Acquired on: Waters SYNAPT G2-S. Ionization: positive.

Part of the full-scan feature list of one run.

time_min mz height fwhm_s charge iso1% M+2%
16.51 822.742 6.2e2 9 - - -
16.52 460.471 6.1e2 21 - - -
16.52 851.772 5.2e2 13 - - -
16.54 338.157 6.0e2 12 - - -
16.54 877.785 5.3e2 24 - - -
16.58 911.249 5.5e2 16 - - -
16.60 710.192 7.3e2 27 - - -
16.60 837.229 6.2e2 11 - - -
16.66 269.095 7.4e2 15 - - -
16.66 516.528 6.5e2 12 - - -
16.67 335.335 6.4e2 38 - - -
16.69 207.029 5.0e2 11 - - -
16.73 763.209 6.1e2 23 - - -
16.74 208.093 7.5e2 63 - - -
16.74 215.255 5.1e2 8 - - -
16.75 570.591 6.6e2 12 - - -
16.80 215.252 5.3e2 16 - - -
16.87 357.063 6.4e2 10 - - -
16.95 269.094 1.0e3 35 - - -
16.95 324.143 8.5e2 6 - - -
16.95 763.201 7.6e2 48 - - -
16.95 488.499 5.0e2 11 - - -
16.96 1133.291 7.9e2 7 1 34 -
16.99 948.274 5.4e2 9 - - -
17.06 710.187 8.5e2 28 - - -
17.10 985.253 7.5e2 42 - - -
17.14 911.238 8.4e2 10 - - -
17.14 324.144 7.8e2 19 - - -
17.14 596.188 6.1e2 12 - - -
17.14 415.028 6.3e2 36 1 42 -
17.16 282.046 4.9e2 18 - - -
17.25 182.079 7.4e2 11 - - -
17.25 221.080 5.0e2 14 - - -
17.27 910.225 5.9e2 12 - - -
17.33 516.231 7.0e2 33 - - -
17.37 837.218 7.5e2 103 - - -
17.37 307.123 7.3e2 44 - - -
17.46 551.627 5.9e2 12 - - -
17.46 183.190 5.5e2 15 - - -
17.46 280.112 5.0e2 25 - - -
